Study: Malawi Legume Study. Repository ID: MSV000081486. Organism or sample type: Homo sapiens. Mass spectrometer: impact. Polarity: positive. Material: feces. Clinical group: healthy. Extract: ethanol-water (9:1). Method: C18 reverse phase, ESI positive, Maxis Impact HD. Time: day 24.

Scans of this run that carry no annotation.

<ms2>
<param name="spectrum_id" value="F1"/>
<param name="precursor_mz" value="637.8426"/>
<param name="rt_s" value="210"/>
<Mz>120.0816 168.0744 186.0926 226.1153 229.1548 230.1598 318.1705 320.0109 333.1537 355.1550 358.1986 545.3109 583.3051 602.0208</Mz>
<relInt>1479 1100 1100 1281 10000 1200 1020 1000 1400 1880 1460 3040 2681 1440</relInt>
</ms2>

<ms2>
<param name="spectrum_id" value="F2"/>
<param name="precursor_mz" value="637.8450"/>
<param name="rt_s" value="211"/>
<Mz>102.0526 186.0873 209.0960 226.1240 229.1531 230.1594 333.1559 355.1557 358.1900 545.3098 546.3168 583.3135 584.2819 584.3207</Mz>
<relInt>661 750 597 1576 10000 1207 1042 889 928 1626 597 2300 635 724</relInt>
</ms2>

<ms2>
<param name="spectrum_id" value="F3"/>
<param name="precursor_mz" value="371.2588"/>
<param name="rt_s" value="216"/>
<Mz>133.0990 168.0956 173.1301 247.9337 287.9915 297.9888 317.2234 335.2345 349.0034 350.0012 353.2447 354.2458 355.2563 371.2637</Mz>
<relInt>1791 1582 1493 1433 1254 1493 1671 1403 5312 1284 10000 1970 1642 9702</relInt>
</ms2>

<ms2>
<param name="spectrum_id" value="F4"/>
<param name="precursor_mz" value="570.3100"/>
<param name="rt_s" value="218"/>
<Mz>120.0765 161.1310 353.1642 412.3158 430.3340 454.0985 454.3297 463.2527 480.0365 510.2993 511.3004 552.2905 567.0818 570.3148</Mz>
<relInt>1104 1509 1126 991 2207 946 1329 1284 923 3560 1261 1532 1036 10000</relInt>
</ms2>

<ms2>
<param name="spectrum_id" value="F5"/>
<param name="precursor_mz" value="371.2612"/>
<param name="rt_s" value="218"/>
<Mz>86.0962 173.1384 228.9038 253.2029 265.9475 271.9343 307.9925 314.1828 334.9988 337.0071 340.2061 353.7437 355.8896 359.6545</Mz>
<relInt>10000 3372 3372 3708 4382 4270 5396 3484 3484 3484 4270 3596 3708 3933</relInt>
</ms2>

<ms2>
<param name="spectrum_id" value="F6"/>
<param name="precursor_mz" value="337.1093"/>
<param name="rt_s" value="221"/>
<Mz>112.9881 124.0656 137.9302 189.0456 190.1044 229.1231 273.8411 318.1314 322.0873 324.1492 327.9568 331.2175 335.2605 337.1058</Mz>
<relInt>603 646 776 603 582 603 690 690 603 1293 582 1056 733 10000</relInt>
</ms2>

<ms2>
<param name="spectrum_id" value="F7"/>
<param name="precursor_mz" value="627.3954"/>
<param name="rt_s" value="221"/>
<Mz>124.0805 229.1554 247.9246 256.1592 272.1764 301.1534 308.1637 395.9558 399.1205 477.9959 622.0259 624.0347 625.0377 625.3831</Mz>
<relInt>911 1500 692 742 1147 1467 860 708 1163 742 759 10000 1855 843</relInt>
</ms2>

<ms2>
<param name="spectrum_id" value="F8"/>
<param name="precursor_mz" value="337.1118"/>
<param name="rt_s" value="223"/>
<Mz>109.1026 127.0700 134.0484 136.9209 152.1076 164.0705 165.0946 189.0676 219.9335 263.8884 271.1175 292.2182 295.0858 315.0923</Mz>
<relInt>6169 5955 6383 5741 5955 10000 9144 5317 5741 6383 5955 5741 6593 6383</relInt>
</ms2>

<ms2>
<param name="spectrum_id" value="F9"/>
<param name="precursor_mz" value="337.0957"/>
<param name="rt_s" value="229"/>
<Mz>84.0833 121.0763 159.0969 224.9088 227.1854 235.1660 283.1306 304.1850 311.2335 316.7287 316.8960 319.1470 327.6856 330.6851</Mz>
<relInt>5305 5511 5103 4695 5919 4897 10000 5511 6735 6735 5305 6121 5919 6529</relInt>
</ms2>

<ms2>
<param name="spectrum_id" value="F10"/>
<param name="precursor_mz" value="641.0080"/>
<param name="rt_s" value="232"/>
<Mz>129.1070 163.0826 291.9359 301.1562 363.4336 409.9395 558.4913 592.3527 602.0123 603.0209 606.3448 622.3081 639.2879 641.0010</Mz>
<relInt>2413 2759 2345 2275 2275 2345 2551 3242 4414 2275 2759 2759 2207 10000</relInt>
</ms2>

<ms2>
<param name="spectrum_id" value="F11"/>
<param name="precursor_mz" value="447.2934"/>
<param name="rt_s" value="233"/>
<Mz>84.0796 85.0299 130.0371 157.0471 162.1426 175.0053 230.1107 256.2074 348.6674 358.2291 405.6538 429.2626 445.2880 447.2911</Mz>
<relInt>1278 1757 1278 862 1342 927 927 895 862 895 1182 862 1565 10000</relInt>
</ms2>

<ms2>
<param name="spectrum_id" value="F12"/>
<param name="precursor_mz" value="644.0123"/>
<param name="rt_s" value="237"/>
<Mz>180.1032 183.1188 199.1524 246.9778 286.9694 341.1176 358.1147 386.7189 401.4616 410.8743 453.2137 519.1795 602.0209 644.0149</Mz>
<relInt>851 1216 1185 1155 912 1246 912 851 851 973 851 912 1581 10000</relInt>
</ms2>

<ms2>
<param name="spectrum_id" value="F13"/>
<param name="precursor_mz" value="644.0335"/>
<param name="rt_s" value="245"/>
<Mz>93.0464 163.0035 227.1685 245.1127 341.1166 390.0635 456.0779 535.6191 551.6356 577.2378 581.7546 602.0179 637.9592 641.0213</Mz>
<relInt>6347 6538 7309 6924 6538 5771 6153 10000 5962 7500 6538 10000 8271 8271</relInt>
</ms2>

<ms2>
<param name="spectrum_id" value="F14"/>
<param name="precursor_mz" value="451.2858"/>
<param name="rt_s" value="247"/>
<Mz>86.0989 123.0578 157.0708 197.0096 227.1757 229.1598 259.1880 287.0011 299.2148 396.0612 424.9283 435.2849 445.7115 451.2820</Mz>
<relInt>779 804 1030 880 754 804 1181 804 854 905 930 1105 854 10000</relInt>
</ms2>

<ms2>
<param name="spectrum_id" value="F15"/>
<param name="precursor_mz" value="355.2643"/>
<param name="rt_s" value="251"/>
<Mz>105.0706 117.0371 119.0848 129.0718 133.1026 135.1231 143.0847 145.1028 159.1153 197.1349 211.1117 247.1636 286.3434 355.2647</Mz>
<relInt>1229 1311 1394 1093 1284 1311 1147 2568 2186 1120 1229 2458 1175 10000</relInt>
</ms2>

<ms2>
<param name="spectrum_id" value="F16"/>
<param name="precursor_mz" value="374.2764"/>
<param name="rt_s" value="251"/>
<Mz>93.0746 95.0867 107.0899 159.1202 187.1501 213.1699 247.1691 259.1675 337.2535 349.0041 355.2628 356.2652 357.2717 374.2736</Mz>
<relInt>1495 2192 1860 1960 2891 2393 3157 1561 1993 1794 10000 2426 2260 4485</relInt>
</ms2>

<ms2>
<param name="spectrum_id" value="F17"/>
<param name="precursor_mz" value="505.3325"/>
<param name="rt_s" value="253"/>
<Mz>86.0633 86.0954 126.0948 166.0912 187.0096 247.1829 395.2271 437.4010 461.2149 478.7093 480.7628 503.3058 503.3891 505.3366</Mz>
<relInt>588 1158 588 731 731 749 588 1016 927 624 641 909 873 10000</relInt>
</ms2>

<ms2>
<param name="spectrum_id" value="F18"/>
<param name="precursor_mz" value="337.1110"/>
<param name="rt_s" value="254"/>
<Mz>141.1468 147.0139 161.0198 214.1234 221.0474 241.1149 271.0841 272.9244 301.1215 314.0332 315.0342 321.2141 331.2121 337.1081</Mz>
<relInt>850 850 748 593 619 748 670 696 825 876 593 670 850 10000</relInt>
</ms2>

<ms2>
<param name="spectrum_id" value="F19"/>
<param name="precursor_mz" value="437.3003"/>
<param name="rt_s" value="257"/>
<Mz>115.0589 121.1057 123.0543 141.0628 149.8971 158.9324 175.1468 348.4197 353.1507 370.1401 388.9788 403.3353 435.2859 437.2997</Mz>
<relInt>793 771 1951 2109 816 771 907 816 748 816 1134 816 998 10000</relInt>
</ms2>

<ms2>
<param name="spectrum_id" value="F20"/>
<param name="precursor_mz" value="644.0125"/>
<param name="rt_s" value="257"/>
<Mz>82.9444 158.9029 194.8788 214.9724 367.3051 396.1516 447.2699 492.4203 567.4767 582.0228 602.0233 640.9985 641.4963 644.0135</Mz>
<relInt>635 656 984 881 697 799 676 717 697 820 1455 1885 1373 10000</relInt>
</ms2>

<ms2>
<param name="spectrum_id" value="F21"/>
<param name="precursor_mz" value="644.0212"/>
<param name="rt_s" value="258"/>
<Mz>110.0749 201.1444 261.1526 283.9942 296.1468 320.0305 473.3248 506.2335 532.8564 549.5922 556.9711 566.0843 605.0393 642.0173</Mz>
<relInt>6802 5798 6001 6401 5798 6999 10000 6001 6999 6599 6401 9402 6199 9199</relInt>
</ms2>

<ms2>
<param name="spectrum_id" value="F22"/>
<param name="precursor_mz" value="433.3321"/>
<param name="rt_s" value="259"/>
<Mz>123.0539 134.9420 149.1326 255.2137 283.0253 309.1218 313.2042 356.1570 363.0760 392.9127 398.3145 413.2716 419.3005 433.3256</Mz>
<relInt>10000 5000 4849 4849 4849 6514 5454 4849 4849 5303 4849 5000 5303 5454</relInt>
</ms2>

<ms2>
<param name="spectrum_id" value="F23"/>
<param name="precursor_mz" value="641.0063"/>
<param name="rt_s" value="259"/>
<Mz>222.1126 279.8200 301.1529 348.2336 371.1602 383.2162 448.0439 549.4198 569.0328 602.0231 616.0374 617.1478 639.2933 641.0144</Mz>
<relInt>4231 2384 3076 3691 2307 2307 2307 2539 3308 4077 2615 2384 3845 10000</relInt>
</ms2>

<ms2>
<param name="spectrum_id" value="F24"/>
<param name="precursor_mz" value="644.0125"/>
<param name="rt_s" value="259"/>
<Mz>126.0559 154.0172 162.0518 172.0642 184.0964 287.9445 441.9858 468.1008 488.9399 597.9601 602.0204 641.0111 641.4907 644.0089</Mz>
<relInt>802 660 660 660 849 660 684 707 660 849 991 1769 920 10000</relInt>
</ms2>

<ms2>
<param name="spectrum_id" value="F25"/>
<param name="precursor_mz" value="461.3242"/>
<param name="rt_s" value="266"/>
<Mz>89.0841 95.0088 101.0746 141.0650 169.0175 198.0179 209.1287 308.1476 349.1466 448.4742 454.0998 458.7946 458.8242 461.3205</Mz>
<relInt>806 833 806 860 1049 941 887 806 914 860 995 833 914 10000</relInt>
</ms2>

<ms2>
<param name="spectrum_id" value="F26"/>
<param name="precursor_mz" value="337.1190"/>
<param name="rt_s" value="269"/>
<Mz>165.0930 189.0864 203.1887 205.0426 241.1470 248.0919 256.1852 285.1751 305.0285 308.0102 319.1282 319.1896 335.2179 335.2996</Mz>
<relInt>7727 10000 7953 6137 7727 5907 6363 6137 6363 6590 6363 7727 6137 9773</relInt>
</ms2>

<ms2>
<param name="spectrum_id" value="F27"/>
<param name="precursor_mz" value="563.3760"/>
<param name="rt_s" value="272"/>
<Mz>142.9409 186.8853 339.0981 389.1741 465.4415 467.2654 483.9141 484.5288 499.5143 505.5373 509.2883 518.2204 550.8358 563.3820</Mz>
<relInt>992 819 695 695 894 695 1092 894 794 794 745 844 720 10000</relInt>
</ms2>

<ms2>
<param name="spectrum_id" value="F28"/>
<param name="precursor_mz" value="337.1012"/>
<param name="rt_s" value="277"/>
<Mz>125.0846 137.1343 201.1613 210.9602 239.0215 246.9161 296.3319 301.7181 310.9187 315.1205 327.1520 332.2255 333.2253 337.1047</Mz>
<relInt>1267 856 753 685 856 685 1061 1233 925 1541 719 788 788 10000</relInt>
</ms2>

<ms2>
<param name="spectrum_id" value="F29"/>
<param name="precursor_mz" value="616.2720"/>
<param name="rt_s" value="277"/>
<Mz>212.9170 213.9702 243.9414 245.9348 269.9383 287.9479 289.9424 331.9507 393.9741 395.2298 477.9952 493.1884 511.1998 540.0030</Mz>
<relInt>5474 4890 5293 10000 5586 4890 5659 5366 6206 4963 7739 4854 7666 6680</relInt>
</ms2>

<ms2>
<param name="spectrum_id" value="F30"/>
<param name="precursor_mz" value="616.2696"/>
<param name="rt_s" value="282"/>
<Mz>243.9411 245.9364 246.9195 247.9303 248.9145 287.9468 288.9301 289.9387 393.9702 395.2246 413.2378 511.1985 529.2090 540.0051</Mz>
<relInt>6113 6875 3494 5747 3408 4395 3438 5435 7832 6396 10000 8198 3438 4873</relInt>
</ms2>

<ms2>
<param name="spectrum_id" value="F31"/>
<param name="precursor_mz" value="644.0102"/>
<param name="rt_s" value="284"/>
<Mz>147.0287 248.1574 265.1344 274.1569 296.2471 329.1131 346.1476 369.3110 527.9285 579.0835 601.9563 602.0329 641.0049 644.0093</Mz>
<relInt>823 970 970 1030 1118 853 1000 1206 883 1147 1206 1559 1177 10000</relInt>
</ms2>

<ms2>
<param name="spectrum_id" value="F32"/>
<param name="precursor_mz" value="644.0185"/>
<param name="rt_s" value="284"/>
<Mz>117.0419 155.8172 158.8722 242.0625 257.1536 337.1084 368.8918 437.1644 520.4035 546.8763 620.5784 641.0121 642.0176 644.0098</Mz>
<relInt>543 665 543 613 613 560 613 578 578 560 595 2155 665 10000</relInt>
</ms2>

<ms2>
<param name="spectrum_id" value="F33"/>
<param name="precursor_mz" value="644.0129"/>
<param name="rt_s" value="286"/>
<Mz>86.0954 149.1368 181.0950 214.9907 350.9896 369.4496 382.8931 487.5262 578.9232 585.8864 602.0011 631.7906 642.0282 644.0101</Mz>
<relInt>856 936 936 856 963 856 856 856 883 936 936 1310 829 10000</relInt>
</ms2>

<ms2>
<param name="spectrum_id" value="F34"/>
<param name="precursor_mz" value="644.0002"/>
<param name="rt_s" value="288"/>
<Mz>145.8973 160.1256 276.0060 331.1901 340.0996 415.2889 477.0252 499.2119 499.7315 526.9521 570.7125 583.3016 598.2562 641.0134</Mz>
<relInt>5412 3176 3176 3292 3176 3529 3176 3411 4352 3292 3645 3176 4115 10000</relInt>
</ms2>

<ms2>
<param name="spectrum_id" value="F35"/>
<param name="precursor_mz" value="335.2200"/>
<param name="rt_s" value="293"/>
<Mz>94.9923 137.1319 151.0980 152.0253 243.1605 257.1126 272.1232 273.1935 303.6682 310.6837 312.9889 313.2070 325.0063 335.2173</Mz>
<relInt>1387 1445 1908 1445 1735 1387 1445 1445 2139 1503 1503 1849 1503 10000</relInt>
</ms2>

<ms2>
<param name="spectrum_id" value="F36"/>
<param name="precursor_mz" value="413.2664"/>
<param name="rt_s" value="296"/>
<Mz>81.0671 162.9107 175.0723 202.1250 232.0806 245.0684 254.1111 284.2651 322.6843 329.0075 357.2861 364.1235 365.1885 413.2683</Mz>
<relInt>533 412 498 412 464 430 447 447 498 447 430 481 653 10000</relInt>
</ms2>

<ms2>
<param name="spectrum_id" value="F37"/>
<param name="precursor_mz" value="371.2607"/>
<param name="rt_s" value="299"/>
<Mz>120.9767 138.9884 145.1080 147.1186 212.9138 222.9912 229.9129 285.9530 339.0000 347.7620 348.3871 351.2137 358.0117 371.2601</Mz>
<relInt>10000 8911 6182 8726 7271 6182 6182 9453 7637 6909 5820 6001 8184 7998</relInt>
</ms2>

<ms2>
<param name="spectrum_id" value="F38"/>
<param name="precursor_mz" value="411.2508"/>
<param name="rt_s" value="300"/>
<Mz>112.0886 120.0794 195.0151 245.0652 259.9208 300.9275 308.9747 310.9097 314.9309 345.1563 357.7702 365.3154 366.0218 411.2502</Mz>
<relInt>503 335 377 335 363 349 391 377 405 475 377 405 419 10000</relInt>
</ms2>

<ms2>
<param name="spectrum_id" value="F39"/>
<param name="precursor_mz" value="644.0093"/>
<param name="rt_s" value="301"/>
<Mz>170.8610 188.9247 227.1186 236.9567 238.0385 256.9474 464.8444 515.6136 569.8760 578.3296 602.0181 610.3194 641.0149 644.0102</Mz>
<relInt>909 909 1273 909 1121 939 1030 1000 909 1152 1091 1273 1394 10000</relInt>
</ms2>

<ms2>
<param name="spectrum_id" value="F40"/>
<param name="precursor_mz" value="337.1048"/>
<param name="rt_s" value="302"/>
<Mz>95.0487 99.9907 177.0137 240.8733 265.1390 270.9060 292.8885 313.0373 314.9749 320.1736 331.2039 333.0357 335.2236 337.1077</Mz>
<relInt>985 806 1403 776 1313 836 1105 1134 1313 985 776 776 1522 10000</relInt>
</ms2>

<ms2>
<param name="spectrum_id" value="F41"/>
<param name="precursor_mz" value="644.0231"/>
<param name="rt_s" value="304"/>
<Mz>136.9196 195.0074 246.8616 321.1953 330.0024 422.7592 431.1153 478.3122 491.5886 520.2805 521.4741 604.9835 641.2853 641.4984</Mz>
<relInt>10000 6667 6888 9110 7999 7109 6667 5998 7109 6888 7109 5998 6667 6667</relInt>
</ms2>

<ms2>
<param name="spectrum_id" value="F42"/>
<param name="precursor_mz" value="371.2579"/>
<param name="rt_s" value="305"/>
<Mz>109.0654 186.9816 189.0597 247.9315 297.9868 317.2319 331.0248 339.6953 348.6945 349.0083 353.2415 354.3033 358.0094 360.0062</Mz>
<relInt>4739 4343 5265 10000 4474 4870 5396 4870 5657 6052 5130 4739 4870 7104</relInt>
</ms2>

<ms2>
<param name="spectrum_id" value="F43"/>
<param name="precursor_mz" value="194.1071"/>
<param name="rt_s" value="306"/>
<Mz>135.0228 135.0427 152.9423 167.0713 168.0699 171.0555 184.0344 184.0861 186.1103 186.9196 188.9948</Mz>
<relInt>8980 3877 3877 10000 8162 6324 6937 4692 6324 4692 5103</relInt>
</ms2>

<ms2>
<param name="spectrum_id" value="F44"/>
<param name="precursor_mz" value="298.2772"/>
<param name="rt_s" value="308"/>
<Mz>81.0687 93.0726 95.0821 117.9914 123.0792 123.1185 139.1163 177.1333 195.1474 250.9325 262.2535 279.2336 280.2629 281.2634</Mz>
<relInt>765 741 790 741 1136 741 765 815 1506 741 1284 1260 10000 1456</relInt>
</ms2>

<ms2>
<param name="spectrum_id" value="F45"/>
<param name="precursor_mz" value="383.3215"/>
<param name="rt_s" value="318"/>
<Mz>85.0625 95.0821 107.0855 122.0325 145.1009 189.1634 221.8178 289.9982 301.2543 302.0070 329.0116 333.0407 359.0562 381.2404</Mz>
<relInt>5592 9492 6607 5423 9662 7288 5761 5423 7458 6777 5761 5592 10000 6946</relInt>
</ms2>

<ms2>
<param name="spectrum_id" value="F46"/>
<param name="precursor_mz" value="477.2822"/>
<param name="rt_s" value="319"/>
<Mz>109.1018 123.1143 161.1154 173.0193 259.7478 261.2158 304.2604 335.1858 335.2592 336.2609 421.7637 458.2640 459.2751 477.2844</Mz>
<relInt>952 1383 1338 1428 930 1315 1225 1112 10000 2607 862 2699 1883 3152</relInt>
</ms2>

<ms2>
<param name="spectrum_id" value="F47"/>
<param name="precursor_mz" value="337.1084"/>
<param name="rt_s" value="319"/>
<Mz>79.0545 86.0967 113.0606 121.9932 163.1515 168.8622 170.9995 189.0129 196.9830 226.9406 291.2014 321.2957 331.2154 337.1036</Mz>
<relInt>570 499 570 713 665 618 618 594 665 546 546 570 903 10000</relInt>
</ms2>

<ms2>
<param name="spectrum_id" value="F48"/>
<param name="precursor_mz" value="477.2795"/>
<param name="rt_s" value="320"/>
<Mz>116.0549 135.1172 261.2245 304.2646 305.2660 335.2585 336.2672 337.2589 415.2247 433.0409 458.2043 458.2598 459.2743 477.2812</Mz>
<relInt>479 560 630 1738 408 10000 1750 525 607 479 479 2603 1027 2649</relInt>
</ms2>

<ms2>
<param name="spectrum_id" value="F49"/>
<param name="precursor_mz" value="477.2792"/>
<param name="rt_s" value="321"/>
<Mz>81.0701 121.1000 155.0092 173.0249 216.0631 243.2079 267.9564 305.2592 335.2578 336.2596 339.2962 458.2739 459.2727 477.2859</Mz>
<relInt>850 952 709 1113 1437 1093 648 769 10000 1396 627 2408 1761 1741</relInt>
</ms2>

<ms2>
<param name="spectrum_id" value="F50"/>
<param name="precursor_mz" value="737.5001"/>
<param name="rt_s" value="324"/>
<Mz>101.0728 139.0502 162.9747 250.1903 263.0454 282.2805 284.2885 300.2812 400.4859 561.4460 601.0203 671.0257 678.9393 737.5078</Mz>
<relInt>421 406 391 436 406 541 526 451 406 556 481 406 421 10000</relInt>
</ms2>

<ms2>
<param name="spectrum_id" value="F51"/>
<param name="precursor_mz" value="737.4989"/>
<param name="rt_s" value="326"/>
<Mz>217.0622 272.8246 295.1046 347.9115 378.1693 395.1766 485.1328 544.8125 607.1107 628.9575 641.9741 693.4600 735.3458 737.5003</Mz>
<relInt>613 652 692 593 533 573 692 613 494 494 632 474 613 10000</relInt>
</ms2>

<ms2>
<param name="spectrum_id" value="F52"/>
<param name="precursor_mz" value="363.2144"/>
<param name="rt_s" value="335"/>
<Mz>86.0983 117.9986 157.1505 167.0898 191.8604 206.9808 309.1729 314.1171 318.9468 319.0311 335.0178 338.9076 352.0348 363.2161</Mz>
<relInt>637 308 287 265 308 265 297 319 255 297 308 457 287 10000</relInt>
</ms2>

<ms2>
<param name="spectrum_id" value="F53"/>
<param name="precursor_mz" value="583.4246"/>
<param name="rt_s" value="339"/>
<Mz>293.1783 294.1858 311.1908 312.1941 313.1944 329.1054 329.2013 330.2048 331.2038 333.1979 347.2109 348.2106 351.1972 583.4261</Mz>
<relInt>1921 405 8213 1654 212 176 9194 1532 143 226 5737 1014 149 10000</relInt>
</ms2>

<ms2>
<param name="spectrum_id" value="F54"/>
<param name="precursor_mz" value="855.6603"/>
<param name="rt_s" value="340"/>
<Mz>293.1792 294.1820 311.1898 312.1928 313.1963 317.2051 329.2010 330.2046 347.2118 348.2148 583.4249 584.4277 585.4312 586.4308</Mz>
<relInt>980 126 3677 591 103 276 3960 604 2830 448 10000 3069 880 124</relInt>
</ms2>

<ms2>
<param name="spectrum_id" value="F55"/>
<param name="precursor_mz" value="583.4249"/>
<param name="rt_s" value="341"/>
<Mz>293.1738 294.1734 311.1910 312.1967 317.2191 329.1472 329.2002 330.2062 347.1396 347.2096 348.2187 440.1424 485.2825 583.4258</Mz>
<relInt>1262 297 6865 1212 424 754 9312 898 551 6323 500 348 288 10000</relInt>
</ms2>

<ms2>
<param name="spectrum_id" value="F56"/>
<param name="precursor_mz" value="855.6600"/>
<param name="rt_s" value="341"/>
<Mz>164.9229 293.1741 311.1884 312.1951 329.2025 330.1971 347.2133 348.2123 427.1718 583.3513 583.4276 584.4287 585.4271 853.4163</Mz>
<relInt>630 688 2158 898 3303 583 3513 572 432 1062 10000 3325 677 443</relInt>
</ms2>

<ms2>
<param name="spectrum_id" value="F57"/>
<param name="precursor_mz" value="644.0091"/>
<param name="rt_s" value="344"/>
<Mz>136.9216 154.9321 172.9421 521.2639 539.2693 540.2838 557.2829 558.2822 580.2901 593.3012 598.2971 616.3215 621.3223 644.0133</Mz>
<relInt>2998 2048 2416 2722 8042 2568 10000 3120 2172 2111 4954 1713 3394 5322</relInt>
</ms2>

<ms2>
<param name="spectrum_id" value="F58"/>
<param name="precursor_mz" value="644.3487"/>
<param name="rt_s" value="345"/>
<Mz>136.9220 154.9333 172.9389 190.9484 213.9701 539.2729 540.2739 557.2799 558.2738 580.2916 593.3033 599.3176 616.3365 621.3184</Mz>
<relInt>2283 4211 3892 2347 4116 10000 3665 9937 2830 1704 2573 3054 1704 2507</relInt>
</ms2>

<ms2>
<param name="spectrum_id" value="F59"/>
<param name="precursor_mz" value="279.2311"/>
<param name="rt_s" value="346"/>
<Mz>81.0698 97.0999 109.0991 119.0850 121.1004 145.1044 147.1190 161.1309 163.1090 177.1277 181.1243 209.1587 222.1184 257.1422</Mz>
<relInt>9139 6725 5515 10000 9824 7932 7586 7241 5688 5688 5342 5515 5688 5515</relInt>
</ms2>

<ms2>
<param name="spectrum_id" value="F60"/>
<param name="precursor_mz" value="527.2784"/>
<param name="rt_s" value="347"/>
<Mz>142.0247 142.9391 160.9475 167.1006 183.9687 231.0629 322.2980 331.2249 341.3087 406.7107 410.2730 482.5430 524.3679 527.2777</Mz>
<relInt>618 10000 1625 778 870 687 618 870 1282 687 595 755 847 2219</relInt>
</ms2>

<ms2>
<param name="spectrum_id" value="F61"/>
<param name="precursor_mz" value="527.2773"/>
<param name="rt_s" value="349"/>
<Mz>125.0174 142.9384 267.0548 339.2912 341.3113 342.3076 343.3140 421.2712 432.1326 476.6986 484.1630 524.2632 524.3852 525.3777</Mz>
<relInt>914 10000 1400 1400 3401 1857 1686 1028 914 914 1115 943 1543 972</relInt>
</ms2>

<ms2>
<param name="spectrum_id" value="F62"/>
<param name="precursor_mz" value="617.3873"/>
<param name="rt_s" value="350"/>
<Mz>243.9401 245.9369 247.9327 277.0935 289.9433 331.9545 393.9702 413.9768 475.9925 477.9887 525.3354 540.0085 558.0165 617.3865</Mz>
<relInt>597 1146 573 820 567 671 805 583 638 762 936 1622 640 10000</relInt>
</ms2>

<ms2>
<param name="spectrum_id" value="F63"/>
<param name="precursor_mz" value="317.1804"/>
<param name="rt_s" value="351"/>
<Mz>95.0847 118.0266 131.0006 147.0310 149.0113 149.0600 156.0374 167.0225 184.0500 254.2854 268.2964 271.1571 298.3098 299.3147</Mz>
<relInt>656 595 1326 936 1141 738 519 1046 10000 561 663 786 3630 1292</relInt>
</ms2>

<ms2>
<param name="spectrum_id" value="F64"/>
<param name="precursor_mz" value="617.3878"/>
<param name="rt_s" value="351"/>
<Mz>212.9159 243.9399 245.9382 246.9216 247.9322 269.9365 277.0895 331.9545 393.9713 413.9772 475.9960 540.0048 558.0115 617.3885</Mz>
<relInt>399 685 725 462 561 411 920 564 848 591 668 972 522 10000</relInt>
</ms2>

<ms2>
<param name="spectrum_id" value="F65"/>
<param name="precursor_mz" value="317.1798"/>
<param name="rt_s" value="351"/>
<Mz>81.0683 131.0029 147.0312 149.0139 149.0579 156.0360 165.0398 177.0065 184.0495 268.2977 280.1595 298.3100 299.3124 317.1789</Mz>
<relInt>607 920 891 1390 989 920 724 568 10000 1322 724 6826 548 901</relInt>
</ms2>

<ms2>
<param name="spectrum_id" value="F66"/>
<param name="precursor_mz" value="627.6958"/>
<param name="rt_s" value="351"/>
<Mz>104.1074 184.0501 232.1181 317.1791 317.6745 318.1798 407.1516 444.1315 475.1661 543.8062 622.0333 624.0347 624.8657 625.0469</Mz>
<relInt>1136 10000 1136 8960 1234 1591 1104 1071 1071 1169 1201 9253 1169 1753</relInt>
</ms2>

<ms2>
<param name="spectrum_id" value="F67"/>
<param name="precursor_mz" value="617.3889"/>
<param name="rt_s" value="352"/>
<Mz>245.9353 246.9204 247.9321 267.9394 269.9397 289.9407 331.9506 393.9704 413.9729 475.9939 477.9899 540.0092 558.0170 617.3864</Mz>
<relInt>2375 1439 2263 1292 1345 1339 1943 2725 1919 1884 1914 4324 2340 10000</relInt>
</ms2>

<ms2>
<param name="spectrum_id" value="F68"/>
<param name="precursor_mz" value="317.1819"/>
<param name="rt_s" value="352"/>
<Mz>83.0850 119.0169 147.0388 149.0125 149.0617 156.0359 167.0246 184.0492 268.3002 271.0954 271.1598 280.2999 298.3135 299.3143</Mz>
<relInt>451 490 567 1663 1083 1547 541 6226 2050 464 915 709 10000 2358</relInt>
</ms2>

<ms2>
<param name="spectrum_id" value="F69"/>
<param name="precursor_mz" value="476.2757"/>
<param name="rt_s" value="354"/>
<Mz>135.1213 313.2754 314.1189 334.6975 337.2750 339.2904 395.7527 415.2238 433.2379 434.1895 434.2321 436.8777 446.5249 476.2791</Mz>
<relInt>1122 3435 1122 1428 2993 7788 1157 2822 8706 2313 4150 1428 1157 10000</relInt>
</ms2>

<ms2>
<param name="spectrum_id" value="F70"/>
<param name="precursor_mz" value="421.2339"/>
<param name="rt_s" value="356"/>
<Mz>85.0269 120.0820 146.9794 193.1281 203.0420 221.0568 321.1420 331.2181 337.2053 373.3794 380.2136 408.0522 419.3298 421.2343</Mz>
<relInt>490 400 756 367 456 1024 1624 400 412 378 367 500 812 10000</relInt>
</ms2>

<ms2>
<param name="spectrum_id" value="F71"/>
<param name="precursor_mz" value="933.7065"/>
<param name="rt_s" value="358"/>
<Mz>243.0913 261.1021 319.1948 337.2057 338.2095 339.1954 343.2225 355.2159 356.2197 357.2188 373.2272 635.4562 636.4603 637.4629</Mz>
<relInt>555 872 961 5293 881 240 586 9980 1898 260 918 10000 3943 870</relInt>
</ms2>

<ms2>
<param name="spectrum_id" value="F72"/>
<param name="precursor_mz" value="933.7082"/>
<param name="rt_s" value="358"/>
<Mz>243.0891 261.1016 319.1957 337.2055 338.2076 339.1910 343.2191 355.2160 356.2183 373.2257 631.4230 635.4558 636.4597 637.4691</Mz>
<relInt>600 751 860 5264 806 280 461 9092 1261 994 305 10000 3564 717</relInt>
</ms2>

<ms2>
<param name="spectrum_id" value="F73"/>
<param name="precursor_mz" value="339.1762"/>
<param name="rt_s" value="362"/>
<Mz>99.0444 108.0189 139.0335 141.0005 155.0055 164.0316 178.9432 245.1373 293.0697 298.2222 321.2662 337.1095 337.2036 339.1766</Mz>
<relInt>572 657 572 784 763 635 614 678 742 742 635 3220 720 10000</relInt>
</ms2>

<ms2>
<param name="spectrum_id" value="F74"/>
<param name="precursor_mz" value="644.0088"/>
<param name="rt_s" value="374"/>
<Mz>267.0969 295.1633 313.2671 317.0650 383.3394 431.2711 454.7945 465.2339 557.3113 572.2678 577.8295 602.0214 641.4568 644.0128</Mz>
<relInt>1289 1006 944 1353 1226 944 1257 1195 1353 1038 975 1321 1006 10000</relInt>
</ms2>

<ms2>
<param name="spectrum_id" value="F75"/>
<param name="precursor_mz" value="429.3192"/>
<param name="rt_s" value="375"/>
<Mz>115.0368 153.1286 217.0097 226.9513 249.0403 268.0757 277.1510 341.3067 369.2009 393.2412 399.7535 399.7935 416.2464 429.3187</Mz>
<relInt>840 327 371 338 426 316 295 316 306 349 327 382 360 10000</relInt>
</ms2>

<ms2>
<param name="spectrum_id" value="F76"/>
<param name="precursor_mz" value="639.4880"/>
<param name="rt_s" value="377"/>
<Mz>321.2120 322.2119 339.2224 340.2242 341.2217 343.2119 357.2318 358.2365 359.2367 375.2428 376.2481 377.2390 379.2430 639.4856</Mz>
<relInt>2175 194 10000 2377 450 205 9492 1100 338 3762 878 295 198 8760</relInt>
</ms2>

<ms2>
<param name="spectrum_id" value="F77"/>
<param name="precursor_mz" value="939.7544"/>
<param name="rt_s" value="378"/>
<Mz>321.2103 322.2130 339.2211 340.2245 345.2377 357.2316 358.2357 359.2344 375.2419 376.2460 639.4875 640.4910 641.4926 642.4951</Mz>
<relInt>933 168 3796 736 1132 4336 839 134 1948 324 10000 4009 869 157</relInt>
</ms2>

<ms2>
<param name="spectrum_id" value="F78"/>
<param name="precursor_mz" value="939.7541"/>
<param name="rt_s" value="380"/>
<Mz>321.2109 322.2134 339.2215 340.2246 345.2384 357.2319 358.2345 359.2375 375.2421 376.2449 639.4875 640.4911 641.4930 642.4957</Mz>
<relInt>1109 215 4065 834 788 4377 918 136 1864 353 10000 3970 932 140</relInt>
</ms2>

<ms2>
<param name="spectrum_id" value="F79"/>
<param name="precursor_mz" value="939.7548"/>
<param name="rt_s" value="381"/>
<Mz>321.2110 322.2141 339.2213 340.2241 345.2386 357.2318 358.2363 375.2425 376.2463 639.4880 640.4914 641.4942 642.4941 643.4847</Mz>
<relInt>931 190 3877 701 1312 4626 779 1805 396 10000 3831 869 121 124</relInt>
</ms2>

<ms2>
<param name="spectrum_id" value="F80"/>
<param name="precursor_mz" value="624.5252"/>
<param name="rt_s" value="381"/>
<Mz>245.9381 287.9468 289.9435 323.2564 324.2599 325.2620 331.9513 393.9698 455.9876 475.9946 477.9908 540.0062 558.0183 622.0292</Mz>
<relInt>242 154 174 10000 1887 243 145 173 138 205 217 390 224 6909</relInt>
</ms2>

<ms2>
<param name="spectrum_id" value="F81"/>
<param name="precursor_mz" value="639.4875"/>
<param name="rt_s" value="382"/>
<Mz>321.2094 322.2173 337.1060 339.2214 340.2246 345.2334 355.2218 357.2323 358.2344 359.2364 362.2363 375.2426 376.2449 639.4883</Mz>
<relInt>2261 314 291 10000 1895 318 197 8853 1595 330 287 3201 747 8174</relInt>
</ms2>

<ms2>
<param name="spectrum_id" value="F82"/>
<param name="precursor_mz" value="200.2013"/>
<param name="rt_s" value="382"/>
<Mz>83.0839 85.1016 97.0661 97.1009 111.0831 153.0191 159.0807 163.1495 164.1503 168.9870 171.0463 191.0727 200.2029</Mz>
<relInt>464 376 509 509 575 398 464 464 797 553 620 398 10000</relInt>
</ms2>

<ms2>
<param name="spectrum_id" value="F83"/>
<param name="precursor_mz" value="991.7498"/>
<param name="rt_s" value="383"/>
<Mz>321.2118 339.2223 340.2223 357.2323 358.2336 362.2390 375.2403 639.4848 640.4932 641.4916 643.4807 691.4779 692.4743 693.4935</Mz>
<relInt>1346 5137 1373 6636 696 473 2007 10000 3105 580 500 3647 598 607</relInt>
</ms2>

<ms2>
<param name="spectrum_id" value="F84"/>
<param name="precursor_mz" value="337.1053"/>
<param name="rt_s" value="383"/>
<Mz>107.0814 163.0879 166.0049 195.1813 219.1681 246.0836 256.0700 257.1092 297.1122 312.8760 321.2122 322.2372 335.2618 337.1057</Mz>
<relInt>1029 771 643 611 900 643 740 1125 740 643 2025 804 675 10000</relInt>
</ms2>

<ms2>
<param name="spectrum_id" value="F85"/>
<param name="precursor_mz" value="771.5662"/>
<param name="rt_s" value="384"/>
<Mz>131.0042 149.0101 323.2231 340.2223 341.2346 357.2313 379.2542 380.2523 397.2608 455.3325 456.3401 471.2993 472.2976 771.5654</Mz>
<relInt>1195 983 3000 916 2205 1063 3281 1647 5181 4277 784 4197 996 10000</relInt>
</ms2>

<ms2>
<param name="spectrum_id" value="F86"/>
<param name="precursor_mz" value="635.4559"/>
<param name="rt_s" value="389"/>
<Mz>321.2405 322.2449 337.1035 337.2061 338.1054 339.2244 343.2195 355.2166 356.2195 357.2205 373.2266 374.2294 633.3498 635.4572</Mz>
<relInt>600 217 983 1810 462 212 305 10000 2045 277 7100 1246 245 6592</relInt>
</ms2>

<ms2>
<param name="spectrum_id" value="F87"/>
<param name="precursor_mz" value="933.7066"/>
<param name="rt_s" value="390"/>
<Mz>337.2043 338.2061 343.2220 344.2242 355.2171 356.2206 373.2263 374.2284 635.2952 635.4568 636.4605 637.4618 638.4786 641.4474</Mz>
<relInt>1051 250 1783 228 5161 1021 2932 564 158 10000 3108 1506 151 232</relInt>
</ms2>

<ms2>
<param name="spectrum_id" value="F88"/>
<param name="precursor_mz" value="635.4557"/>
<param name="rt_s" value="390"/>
<Mz>129.1177 321.2408 337.1009 337.2055 338.2082 343.2235 355.2154 356.2213 359.2136 373.1525 373.2265 374.2280 375.2224 635.4514</Mz>
<relInt>293 505 1016 1855 627 300 10000 2559 280 334 8013 921 307 7881</relInt>
</ms2>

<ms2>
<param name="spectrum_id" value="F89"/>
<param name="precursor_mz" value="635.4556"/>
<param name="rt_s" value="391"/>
<Mz>89.0572 125.1003 167.1237 184.0680 314.1076 337.1000 337.2120 355.2161 356.2144 357.2291 373.2263 374.2289 469.2629 635.4554</Mz>
<relInt>734 758 685 1027 905 2421 1833 10000 1638 758 9023 2935 1174 4500</relInt>
</ms2>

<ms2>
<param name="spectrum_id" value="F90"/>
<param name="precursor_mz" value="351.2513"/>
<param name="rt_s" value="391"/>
<Mz>120.0073 183.1206 184.0697 194.1477 231.1340 233.0278 239.2358 274.2618 307.1377 331.9459 345.1940 349.2492 349.3285 351.2511</Mz>
<relInt>557 600 514 600 578 664 535 557 578 621 557 643 621 10000</relInt>
</ms2>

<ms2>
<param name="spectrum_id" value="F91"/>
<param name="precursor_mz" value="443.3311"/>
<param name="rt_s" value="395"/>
<Mz>91.0013 98.9830 115.0363 155.0102 178.9844 182.0802 203.0765 229.0477 306.6695 311.9404 321.8045 387.9946 414.7249 443.3373</Mz>
<relInt>687 1272 789 1323 738 1247 764 1119 712 764 814 712 764 10000</relInt>
</ms2>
